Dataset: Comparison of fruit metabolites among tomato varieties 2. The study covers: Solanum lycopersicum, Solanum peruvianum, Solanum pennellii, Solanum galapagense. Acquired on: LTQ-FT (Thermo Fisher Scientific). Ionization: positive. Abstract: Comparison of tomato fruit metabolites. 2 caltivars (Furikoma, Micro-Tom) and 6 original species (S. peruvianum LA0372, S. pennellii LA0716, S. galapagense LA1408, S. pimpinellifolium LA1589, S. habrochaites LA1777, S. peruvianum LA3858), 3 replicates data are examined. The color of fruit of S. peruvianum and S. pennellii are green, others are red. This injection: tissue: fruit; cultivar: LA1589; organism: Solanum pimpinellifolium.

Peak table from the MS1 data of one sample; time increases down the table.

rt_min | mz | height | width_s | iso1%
22.82 | 535.109 | 5.6e4 | 8 | -
22.82 | 740.459 | 4.0e4 | 7 | -
22.82 | 1101.656 | 6.6e3 | 10 | -
22.85 | 377.042 | 5.8e4 | 30 | -
22.85 | 609.270 | 5.1e4 | 40 | -
22.85 | 266.233 | 3.3e4 | 40 | -
22.85 | 529.233 | 2.8e4 | 12 | -
22.85 | 845.214 | 2.4e4 | 7 | -
22.85 | 528.238 | 2.4e4 | 5 | -
22.85 | 609.291 | 1.9e4 | 16 | -
22.88 | 513.197 | 4.5e4 | 7 | -
22.88 | 541.281 | 1.7e4 | 22 | -
22.91 | 457.201 | 7.1e4 | 11 | -
22.91 | 509.166 | 5.5e4 | 7 | -
22.91 | 743.220 | 4.0e4 | 9 | -
22.91 | 1102.702 | 2.2e4 | 37 | -
22.94 | 474.234 | 3.6e4 | 7 | -
22.94 | 1118.727 | 2.0e4 | 40 | -
22.94 | 239.212 | 1.6e4 | 26 | -
23.00 | 761.230 | 5.4e4 | 9 | -
23.00 | 457.156 | 2.2e4 | 7 | -
23.00 | 818.414 | 1.5e4 | 32 | -
23.00 | 810.884 | 1.1e4 | 18 | -
23.00 | 236.114 | 1.1e4 | 14 | -
23.00 | 1139.656 | 1.0e4 | 11 | -
23.03 | 540.613 | 4.6e4 | 40 | 86
23.03 | 1119.728 | 1.3e4 | 30 | -
23.03 | 610.213 | 1.1e4 | 33 | -
23.03 | 1123.680 | 9.6e3 | 33 | -
23.09 | 224.186 | 1.6e4 | 32 | -
23.09 | 309.998 | 1.3e4 | 20 | -
23.09 | 217.040 | 1.2e4 | 9 | -
23.12 | 249.206 | 3.1e4 | 76 | -
23.12 | 378.043 | 7.7e3 | 37 | -
23.21 | 1093.922 | 5.5e4 | 14 | -
23.23 | 215.850 | 5.0e4 | 10 | -
23.23 | 539.615 | 4.7e4 | 12 | -
23.23 | 215.848 | 3.8e4 | 12 | -
23.26 | 1207.818 | 6.3e4 | 9 | -
23.26 | 1207.564 | 6.2e4 | 9 | 99
